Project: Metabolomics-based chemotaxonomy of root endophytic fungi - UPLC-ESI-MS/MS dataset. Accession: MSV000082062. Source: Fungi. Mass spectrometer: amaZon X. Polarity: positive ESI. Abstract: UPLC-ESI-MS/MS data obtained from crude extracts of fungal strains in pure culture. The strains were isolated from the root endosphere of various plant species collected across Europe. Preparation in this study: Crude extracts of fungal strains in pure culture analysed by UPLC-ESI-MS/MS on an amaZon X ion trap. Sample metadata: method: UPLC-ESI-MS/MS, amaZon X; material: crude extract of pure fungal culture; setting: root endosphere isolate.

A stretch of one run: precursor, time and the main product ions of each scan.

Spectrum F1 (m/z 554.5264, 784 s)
536.5464 <28>
536.2805 <4>
535.4280 <6>
534.3392 <3>
520.3661 <9>
507.3344 <11>
493.0517 <4>
482.9274 <4>
311.0864 <81>
302.1143 <6>
301.1624 <34>
300.3715 <7>
300.0917 <9>
298.0610 <40>
297.1689 <11>
296.9949 <6>
296.1579 <100>
288.1468 <9>
283.1848 <19>
271.0797 <17>
270.2561 <17>
270.0044 <26>
244.2401 <5>
221.8606 <3>

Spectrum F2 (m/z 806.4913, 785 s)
804.4758 <32>
790.3082 <7>
789.2922 <23>
787.5652 <26>
786.4837 <27>
769.4909 <10>
761.3688 <26>
741.3654 <7>
726.4339 <9>
725.3762 <34>
724.8921 <13>
708.4062 <7>
707.1427 <16>
705.4593 <7>
696.4718 <10>
696.2526 <10>
646.1216 <13>
645.2428 <100>
642.4623 <8>
638.2508 <10>
634.3048 <9>
625.3453 <12>
623.5947 <8>
623.3404 <9>
617.4084 <7>
546.0763 <17>
545.1078 <30>
527.2393 <7>
526.2189 <12>
525.2512 <19>
524.1471 <16>
521.2723 <10>
491.0777 <7>
426.9207 <7>
385.0161 <13>
383.9562 <83>

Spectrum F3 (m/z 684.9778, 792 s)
668.6199 <4>
668.4028 <3>
667.6714 <68>
666.5623 <100>
655.5217 <2>
649.5141 <4>
648.6277 <16>
631.4042 <2>
627.3344 <3>
529.4282 <3>
515.2098 <2>
453.1778 <2>
437.2092 <3>
406.9888 <2>
391.9332 <3>
384.2088 <4>
376.1472 <3>
348.9509 <2>
332.9752 <3>
313.1509 <2>
287.0530 <3>
282.2597 <3>
268.2722 <2>
264.0221 <2>
195.8968 <2>

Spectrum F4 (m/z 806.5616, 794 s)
790.3563 <4>
789.5112 <7>
789.2901 <6>
788.4844 <20>
787.5292 <7>
786.6481 <6>
761.0105 <4>
725.4532 <9>
724.9151 <6>
701.4949 <3>
691.4717 <6>
690.3158 <4>
689.4133 <5>
678.4323 <6>
666.4739 <5>
664.2608 <9>
646.1852 <21>
645.2256 <100>
644.5280 <11>
638.3937 <5>
621.3207 <3>
546.1560 <11>
545.1636 <27>
527.1584 <5>
526.2068 <6>
525.1012 <3>
493.0375 <4>
467.1635 <4>
436.0594 <3>
406.9906 <3>
385.0137 <13>
383.9395 <53>
348.0248 <3>
346.0820 <6>
283.8981 <4>
265.9381 <13>

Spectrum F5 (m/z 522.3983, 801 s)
312.6839 <2>
299.2185 <18>
298.2235 <100>
296.2194 <4>
271.1852 <14>
270.2213 <76>
268.1631 <4>

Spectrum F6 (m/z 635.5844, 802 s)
618.4963 <45>
618.2969 <13>
618.1559 <15>
617.2481 <100>
616.6995 <17>
616.2762 <44>
604.2718 <21>
603.1467 <17>
601.3351 <29>
600.5894 <23>
600.2097 <20>
599.4591 <25>
590.3743 <34>
578.3339 <15>
577.3341 <13>
576.1785 <20>
508.9598 <14>
505.1469 <16>
465.2093 <21>
463.0532 <26>
455.3660 <17>
440.2404 <24>
436.1808 <20>
423.0529 <11>
381.1519 <31>
380.0699 <33>
379.2405 <29>
361.9596 <13>
359.9597 <24>
356.9293 <34>
354.0952 <13>
353.0844 <27>
352.3654 <16>
337.9285 <17>
280.7408 <47>
179.0212 <17>

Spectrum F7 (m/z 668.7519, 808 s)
650.6179 <3>
649.3668 <3>
633.2864 <2>
629.2096 <2>
624.5430 <4>
611.2410 <2>
585.2719 <3>
555.2728 <2>
543.1155 <3>
481.3055 <3>
412.2092 <3>
389.0479 <3>
386.1429 <4>
384.9594 <3>
381.2406 <3>
373.2109 <2>
370.9281 <4>
358.0788 <3>
329.8975 <2>
312.1926 <23>
311.1447 <100>
287.9281 <4>
284.1134 <12>
283.1457 <82>

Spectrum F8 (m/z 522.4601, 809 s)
451.0218 <13>
320.1156 <14>
300.2044 <4>
299.2076 <12>
298.2906 <35>
298.0952 <96>
271.1784 <7>
270.1983 <100>
269.1142 <11>
268.9731 <14>
250.9906 <17>
207.1143 <10>

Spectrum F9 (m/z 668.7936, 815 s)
653.2098 <14>
651.1832 <20>
625.2987 <47>
624.5341 <25>
613.2409 <20>
611.3657 <18>
607.2404 <13>
601.3655 <16>
598.3033 <18>
597.1156 <36>
588.0218 <36>
586.3026 <21>
585.0681 <66>
582.3661 <13>
557.1154 <28>
544.3386 <17>
497.0843 <15>
462.0006 <11>
454.1783 <12>
449.0526 <11>
434.8999 <22>
398.1780 <15>
391.0221 <20>
389.0213 <14>
388.3344 <12>
367.8658 <30>
332.9344 <23>
328.9594 <40>
318.9906 <38>
311.0893 <100>
310.1783 <16>
284.3425 <27>
284.0211 <13>
283.0924 <47>
235.7716 <22>
214.0212 <15>

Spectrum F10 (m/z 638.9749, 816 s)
623.4028 <15>
621.8356 <8>
620.2368 <25>
619.3994 <20>
603.4639 <14>
594.4167 <20>
581.5914 <13>
581.2991 <28>
579.3922 <11>
577.3058 <22>
573.3029 <11>
572.0264 <7>
557.0250 <8>
553.9597 <6>
535.5528 <8>
522.9073 <11>
511.1468 <7>
501.1472 <8>
492.3094 <13>
483.2405 <8>
481.2410 <28>
477.0538 <10>
457.0861 <5>
427.0521 <8>
411.1030 <9>
403.1467 <15>
381.0844 <6>
338.7406 <9>
328.7766 <12>
314.2718 <12>
311.3034 <22>
311.0803 <6>
285.2092 <16>
284.0817 <10>
283.1028 <100>
270.7716 <8>

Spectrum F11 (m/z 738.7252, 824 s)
656.3564 <2>
655.3599 <5>
625.3657 <2>
501.2117 <4>
500.2119 <13>
484.1808 <7>
483.1783 <12>
482.1905 <48>
476.1241 <2>
475.2344 <7>
474.1878 <45>
458.1293 <4>
457.1534 <24>
456.1740 <100>
324.7409 <2>
237.1427 <2>
236.0216 <18>

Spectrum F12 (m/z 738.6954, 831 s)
655.3457 <6>
597.3238 <3>
501.2370 <6>
500.2216 <19>
484.1997 <3>
483.2069 <13>
482.1971 <51>
476.2487 <2>
475.2153 <11>
474.2130 <52>
458.2236 <2>
457.2190 <29>
456.1974 <100>
235.9865 <15>

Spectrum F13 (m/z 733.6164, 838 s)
731.5320 <12>
717.5529 <7>
716.5613 <13>
714.6046 <13>
704.3347 <10>
693.3036 <11>
651.2214 <13>
647.3341 <9>
603.4524 <15>
602.4496 <13>
573.2108 <7>
572.2446 <10>
556.3776 <20>
555.4153 <30>
554.3635 <100>
547.2025 <14>
545.3256 <10>
537.3976 <7>
536.4010 <9>
531.2717 <9>
508.4867 <8>
499.2408 <8>
481.1155 <10>
479.1543 <9>
393.9904 <7>
378.2637 <8>
370.9296 <9>
362.0974 <9>
301.9593 <7>
280.2093 <7>
274.9636 <23>
274.2499 <8>
274.0512 <7>
271.0532 <12>
258.0220 <9>
257.1159 <25>

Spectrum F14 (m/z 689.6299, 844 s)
673.3344 <16>
671.3660 <29>
661.5847 <84>
657.5670 <26>
622.4453 <25>
609.2552 <66>
608.3341 <19>
607.3351 <100>
606.4307 <24>
591.1794 <14>
578.1472 <16>
577.2108 <24>
575.2671 <32>
571.1841 <18>
568.3666 <24>
559.3973 <28>
558.3345 <78>
548.3033 <29>
530.2401 <20>
523.2715 <24>
518.3152 <16>
509.0222 <21>
409.1152 <13>
385.8658 <17>
368.9905 <33>
366.9594 <29>
360.9593 <78>
352.8961 <16>
352.1469 <21>
351.0376 <17>
349.9825 <37>
336.0218 <17>
325.0234 <53>
285.0216 <15>
235.9329 <15>
231.9584 <21>

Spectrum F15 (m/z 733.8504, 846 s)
715.4523 <53>
688.4108 <97>
687.9290 <61>
687.3343 <76>
655.3657 <55>
654.2873 <62>
652.0219 <49>
648.3029 <46>
647.4237 <40>
633.1829 <46>
615.3886 <52>
575.3185 <43>
574.4087 <68>
572.4950 <51>
572.0234 <55>
571.2501 <52>
570.2178 <46>
561.3499 <50>
554.3658 <100>
536.3652 <65>
531.5219 <41>
525.3655 <46>
508.3347 <41>
503.1576 <69>
482.3015 <47>
482.1601 <65>
481.2374 <47>
480.1359 <55>
470.9281 <79>
455.0582 <42>
372.1471 <42>
337.0154 <69>
323.1776 <43>
273.0844 <58>
244.9281 <54>
236.2716 <41>

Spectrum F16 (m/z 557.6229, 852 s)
540.1157 <34>
539.3674 <49>
538.4137 <88>
521.3668 <41>
477.8359 <16>
477.0943 <60>
457.2420 <54>
431.0479 <8>
398.2292 <5>
382.9281 <48>
373.9353 <50>
371.0530 <100>
276.3342 <65>

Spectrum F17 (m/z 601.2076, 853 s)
584.4415 <4>
583.5552 <16>
583.3038 <24>
582.4789 <100>
581.8069 <8>
581.3968 <9>
569.3027 <5>
564.3638 <2>
556.2706 <4>
546.5160 <11>
530.6476 <11>
520.4238 <3>
517.2953 <7>
512.2403 <6>
421.0531 <9>
419.9601 <7>
419.0224 <7>
416.0225 <11>
312.9905 <9>
312.1151 <5>
304.9907 <6>
282.1746 <29>
260.7663 <3>
258.9592 <6>
249.0845 <17>
244.9903 <9>
212.7720 <16>
207.0832 <2>

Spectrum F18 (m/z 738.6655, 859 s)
729.8175 <3>
720.5591 <5>
719.6735 <9>
691.5219 <3>
678.4908 <9>
656.1661 <10>
655.2250 <10>
654.8359 <2>
654.3654 <3>
623.4594 <6>
602.2722 <5>
570.5912 <4>
565.4591 <3>
535.3351 <3>
521.1783 <5>
515.3344 <5>
501.1152 <4>
500.2310 <12>
483.3952 <5>
483.1298 <4>
482.1782 <57>
481.0496 <7>
475.1138 <13>
474.2483 <35>
468.1471 <3>
458.0542 <3>
457.2148 <27>
456.1425 <100>
438.1775 <2>
425.0218 <3>
415.9593 <4>
405.0217 <4>
396.1202 <6>
369.0216 <2>
261.1157 <2>
235.9618 <14>

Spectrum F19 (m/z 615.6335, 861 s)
599.3027 <20>
598.3416 <100>
597.3354 <36>
588.4988 <28>
586.4590 <16>
582.3326 <10>
570.2723 <32>
569.2415 <26>
568.4771 <27>
568.1166 <17>
555.4280 <42>
551.3029 <35>
485.3968 <26>
474.1472 <53>
458.9903 <25>
451.0208 <9>
447.2719 <20>
432.9857 <6>
416.0218 <26>
414.9597 <41>
393.8654 <19>
389.0841 <21>
370.1779 <40>
358.9911 <40>
341.0840 <33>
338.9961 <21>
333.1160 <38>
326.9903 <25>
320.1133 <40>
319.0214 <24>
317.9907 <16>
279.1159 <36>
276.9899 <14>
203.0204 <8>

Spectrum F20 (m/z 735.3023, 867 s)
733.4667 <5>
732.4912 <3>
731.4594 <3>
655.2763 <10>
654.2861 <44>
653.3149 <100>
635.1563 <4>
532.9601 <5>
521.2338 <6>
520.2350 <19>
519.1643 <51>
518.7369 <4>
518.1388 <4>
517.2784 <9>
515.2002 <2>
503.2215 <6>
502.1951 <37>
501.2008 <72>
500.6942 <5>
396.9124 <3>
386.0771 <8>
385.1361 <23>
367.1159 <2>

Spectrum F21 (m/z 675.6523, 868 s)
659.3789 <9>
658.4980 <9>
657.2875 <47>
645.2803 <22>
619.1986 <13>
617.3240 <19>
611.4434 <15>
601.3539 <13>
592.1016 <21>
584.4283 <9>
573.3342 <12>
555.3967 <8>
543.1529 <8>
542.0928 <16>
541.1639 <100>
531.2094 <11>
518.2720 <11>
510.9829 <10>
485.0533 <9>
449.2114 <11>
448.1468 <8>
427.0531 <9>
423.0532 <8>
419.9767 <18>
418.9436 <50>
405.1466 <8>
395.1156 <17>
392.8657 <8>
388.9861 <49>
380.0504 <12>
376.9906 <8>
335.9691 <8>
287.8345 <11>
284.9503 <12>
283.1009 <23>
212.8344 <10>

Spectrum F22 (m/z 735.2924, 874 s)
733.5067 <100>
717.3348 <19>
715.4061 <22>
655.8138 <21>
655.3346 <12>
654.1624 <56>
653.4229 <14>
653.2142 <32>
651.5213 <11>
634.2719 <25>
606.2417 <11>
605.2720 <44>
583.1481 <23>
574.3038 <17>
554.0218 <23>
541.7411 <31>
529.2717 <27>
502.3654 <14>
501.0242 <33>
495.0314 <20>
481.3661 <13>
473.2092 <20>
465.0749 <18>
462.9906 <18>
456.2724 <12>
421.9590 <13>
405.0218 <13>
394.8665 <25>
348.4275 <10>
326.0215 <15>
310.8148 <20>
270.8964 <20>
260.9767 <30>
256.0226 <23>
236.9906 <19>
214.0216 <15>

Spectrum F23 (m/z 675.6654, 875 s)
659.5220 <36>
657.3462 <50>
656.3506 <74>
649.1777 <31>
639.1589 <40>
618.1815 <43>
607.1647 <67>
596.3671 <59>
595.3344 <45>
593.5848 <37>
588.2717 <43>
564.2794 <69>
563.2606 <37>
557.1156 <84>
555.1779 <40>
542.3966 <31>
521.1983 <56>
511.9326 <48>
503.2116 <44>
473.3343 <77>
465.3652 <40>
462.9914 <32>
445.0533 <32>
433.0840 <33>
428.0881 <100>
417.9906 <53>
413.8677 <39>
412.0885 <39>
405.1156 <63>
350.0025 <77>
344.9903 <38>
336.9594 <35>
336.0164 <31>
282.0218 <74>
217.9556 <60>
209.0216 <42>

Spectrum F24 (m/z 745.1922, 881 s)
677.3325 <3>
676.3424 <7>
675.3206 <13>
666.5964 <4>
665.3795 <13>
664.3420 <36>
663.9158 <3>
663.3643 <100>
608.2728 <4>
607.2275 <15>

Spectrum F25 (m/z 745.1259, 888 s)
666.2885 <5>
665.3515 <9>
664.3203 <42>
663.9368 <2>
663.3926 <100>
608.3176 <6>
607.2805 <16>
551.2504 <2>

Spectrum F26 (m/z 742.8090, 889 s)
664.3472 <21>
663.3433 <100>
608.2970 <4>
607.3182 <12>

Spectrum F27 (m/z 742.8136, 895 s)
665.2922 <8>
664.3349 <56>
663.3607 <100>
608.2675 <7>
607.3517 <17>
464.0918 <3>
463.0391 <8>

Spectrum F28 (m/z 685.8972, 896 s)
669.6208 <21>
669.0892 <32>
667.3164 <100>
666.6163 <12>
649.2720 <27>
641.4594 <37>
640.3820 <7>
640.0530 <48>
639.4891 <10>
622.1772 <11>
617.3030 <34>
616.5319 <8>
616.3030 <44>
613.4280 <16>
605.0558 <7>
589.3348 <15>
587.3329 <7>
571.4288 <32>
549.2697 <8>
515.1581 <35>
487.3653 <26>
483.3027 <30>
458.9595 <50>
429.3365 <20>
410.9579 <8>
407.0515 <13>
395.2133 <8>
377.0844 <6>
365.1467 <19>
318.0417 <15>
309.0530 <47>
287.0217 <36>
275.1765 <6>
266.9270 <11>
212.8657 <23>
195.9594 <16>

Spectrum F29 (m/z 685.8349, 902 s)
667.4641 <47>
667.1187 <36>
657.6473 <23>
651.6174 <19>
647.6786 <35>
640.2406 <22>
625.5221 <64>
617.3337 <29>
616.5539 <75>
616.3663 <7>
611.3656 <59>
601.2183 <15>
598.2900 <40>
598.0535 <50>
597.1155 <28>
555.2067 <14>
523.0698 <100>
515.1116 <7>
513.3658 <41>
493.2717 <36>
492.2716 <40>
483.2417 <47>
447.0533 <41>
444.0216 <32>
430.8654 <48>
430.0218 <52>
429.0720 <55>
383.8344 <50>
373.9940 <9>
366.1454 <9>
350.9908 <38>
347.1154 <23>
298.9593 <22>
282.0217 <38>
268.2401 <33>
257.8638 <16>

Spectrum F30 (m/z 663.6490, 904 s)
645.3036 <2>
632.4600 <2>
617.3162 <7>
608.2429 <34>
607.2820 <100>
606.6876 <8>
598.4595 <3>
579.3347 <4>
553.2325 <7>
552.1230 <27>
551.1821 <82>
549.0524 <6>
546.3207 <9>
531.1163 <3>
497.1291 <5>
496.0529 <17>
495.1849 <8>
494.9968 <11>
491.4591 <3>
481.0635 <2>
467.1775 <3>
453.0222 <4>
447.0587 <4>
440.3050 <2>
438.9907 <4>
405.8971 <5>
348.9908 <4>
335.9807 <3>
289.8970 <4>
245.8034 <3>
235.0530 <8>

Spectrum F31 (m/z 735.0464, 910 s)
733.4611 <12>
717.5958 <3>
690.3655 <5>
689.1777 <3>
665.2759 <6>
654.3467 <24>
653.8860 <11>
651.2098 <8>
573.3083 <6>
572.5263 <6>
572.3138 <11>
571.7327 <6>
554.4567 <14>
553.3344 <5>
497.3004 <4>
497.0225 <5>
496.1763 <18>
480.1117 <6>
479.1582 <25>
478.2069 <46>
476.2139 <6>
475.2837 <20>
474.1783 <53>
458.0843 <3>
457.2021 <18>
456.1866 <100>
394.0883 <6>
393.0854 <4>
386.2406 <3>
374.0530 <6>
280.9281 <3>
280.1780 <5>
273.9319 <4>
236.8656 <4>
236.0180 <21>
218.0844 <4>

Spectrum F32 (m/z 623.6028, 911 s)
605.4926 <17>
604.5822 <5>
577.3336 <17>
576.4590 <10>
562.6397 <16>
562.3916 <3>
559.2894 <21>
542.2411 <34>
541.4285 <12>
513.0217 <21>
487.0529 <21>
441.0522 <5>
435.1478 <13>
434.1753 <3>
425.1779 <20>
422.0220 <30>
396.0652 <26>
395.1782 <43>
386.9577 <8>
366.8349 <16>
318.0843 <11>
289.0558 <100>
264.1785 <14>
249.0490 <3>
212.9576 <10>
205.0835 <8>
187.9281 <22>

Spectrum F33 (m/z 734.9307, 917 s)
718.6066 <3>
716.3744 <4>
654.2642 <8>
653.1785 <4>
578.3354 <2>
575.8037 <2>
574.4254 <8>
573.3294 <34>
572.9392 <5>
572.3776 <100>
557.4629 <3>
556.4721 <11>
555.3341 <29>
554.4127 <56>
542.3345 <2>
536.3152 <8>
509.4129 <5>
497.0843 <3>
478.2103 <10>
476.1786 <2>
474.1809 <6>
457.2039 <3>
456.1475 <9>
394.1110 <5>
386.1156 <2>
366.0847 <2>
356.9593 <2>
299.1469 <3>
292.1378 <4>
280.0291 <8>
275.0690 <7>
257.2057 <2>
257.0114 <17>
246.2099 <2>
236.0927 <8>

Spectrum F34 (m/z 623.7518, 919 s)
607.4866 <3>
604.3961 <10>
589.9904 <28>
579.2411 <12>
578.1169 <24>
577.3351 <18>
576.3983 <13>
553.0830 <9>
550.3926 <3>
542.1833 <14>
530.2740 <10>
519.5569 <46>
519.2490 <12>
504.2717 <32>
463.3654 <16>
455.2091 <13>
404.2077 <8>
386.0822 <6>
381.0846 <16>
374.9585 <9>
373.0519 <9>
367.3612 <100>
367.0836 <7>
341.3696 <9>
340.9893 <8>
300.0530 <32>
242.9587 <8>
182.9904 <33>

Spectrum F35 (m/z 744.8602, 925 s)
742.8979 <6>
727.4599 <18>
698.7124 <11>
688.3345 <6>
666.7429 <9>
665.2641 <7>
664.3517 <100>
663.8963 <8>
663.3040 <9>
661.3362 <10>
659.4292 <8>
610.1786 <18>
608.2725 <29>
607.2739 <18>
607.0515 <4>
603.6822 <17>
597.3953 <5>
585.2112 <6>
574.3663 <12>
551.0541 <7>
547.1160 <12>
543.1780 <9>
503.0840 <4>
499.2405 <9>
481.3583 <9>
464.9594 <17>
464.0790 <15>
463.0192 <6>
462.4036 <4>
462.1778 <6>
461.2705 <3>
435.1457 <3>
353.1153 <6>
333.0219 <5>
323.0203 <3>
303.0207 <3>

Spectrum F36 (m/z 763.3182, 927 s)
761.6678 <2>
760.4207 <2>
759.5275 <3>
758.4660 <4>
757.4864 <2>
743.4126 <2>
683.2712 <7>
682.5120 <4>
682.3062 <23>
681.3694 <100>
680.8055 <10>
663.2734 <2>
643.4809 <3>
561.1338 <7>
560.7982 <3>
549.2645 <2>
548.2303 <23>
547.9058 <3>
547.2625 <59>
546.3149 <5>
545.3568 <2>
545.1061 <2>
544.2152 <3>
543.2167 <3>
531.9673 <3>
531.1985 <9>
530.1733 <24>
529.2549 <77>
528.8032 <2>
414.1174 <5>
413.1441 <30>
394.8696 <3>

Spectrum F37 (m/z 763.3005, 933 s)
761.4282 <29>
744.2936 <19>
743.4297 <14>
733.3654 <16>
701.5837 <18>
696.3970 <31>
687.5216 <17>
682.5262 <22>
682.2446 <45>
681.9816 <100>
681.6252 <40>
679.3638 <26>
678.7102 <17>
647.6790 <41>
644.4905 <47>
643.4636 <57>
633.1779 <19>
624.1782 <15>
600.3213 <42>
591.3689 <18>
575.2128 <38>
559.3342 <18>
551.1785 <33>
548.2590 <83>
547.7966 <31>
547.1863 <54>
546.1469 <32>
530.2700 <28>
530.0677 <21>
529.2422 <33>
507.1789 <18>
482.2125 <86>
479.0841 <23>
477.0224 <16>
402.9905 <19>
309.1151 <18>

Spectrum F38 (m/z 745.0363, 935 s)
743.4281 <10>
727.8030 <6>
711.4282 <5>
700.5018 <6>
688.5219 <9>
673.2413 <7>
669.3657 <11>
666.1485 <19>
665.4108 <29>
664.8527 <5>
664.5066 <41>
664.2905 <81>
663.2591 <31>
660.0845 <11>
642.5286 <9>
626.2720 <6>
613.3359 <12>
611.3658 <6>
608.4907 <5>
604.5533 <11>
603.3519 <7>
600.3657 <13>
586.3972 <8>
573.3567 <16>
551.2089 <7>
519.0220 <14>
490.2728 <8>
489.2509 <11>
487.0842 <6>
464.0720 <33>
463.0976 <100>
460.9906 <5>
411.1802 <16>
404.9905 <5>
333.0027 <7>
303.2152 <7>

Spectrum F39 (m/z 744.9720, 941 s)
730.5225 <3>
729.4587 <2>
728.1176 <3>
727.3038 <3>
725.3988 <8>
700.3959 <2>
678.4418 <9>
670.2410 <10>
665.4117 <19>
664.3668 <72>
664.0461 <4>
663.4963 <6>
663.2958 <14>
661.3339 <6>
660.4665 <8>
639.1159 <7>
608.2509 <12>
607.4983 <2>
603.3351 <8>
587.3658 <3>
551.1473 <4>
488.9603 <6>
472.9908 <12>
464.9666 <13>
464.2078 <5>
464.0243 <28>
463.0966 <100>
461.0851 <3>
405.0526 <3>
354.9905 <3>
333.9904 <10>
326.0536 <7>
234.9268 <2>

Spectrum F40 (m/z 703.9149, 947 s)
686.5859 <4>
685.4559 <3>
685.1475 <2>
665.6783 <7>
659.3345 <2>
623.4297 <5>
622.2330 <5>
621.3059 <14>
620.4592 <4>
576.4280 <3>
571.1711 <5>
570.2953 <21>
569.2637 <100>
564.4606 <5>
563.4908 <3>
545.4597 <4>
533.2401 <2>
525.4255 <8>
525.0856 <5>
477.3984 <8>
477.0220 <3>
453.1572 <2>
425.0775 <6>
419.9383 <15>
418.9827 <73>
376.8374 <3>
321.0529 <3>
290.9912 <2>
284.8695 <4>
263.9279 <2>
262.9697 <16>
231.9576 <6>
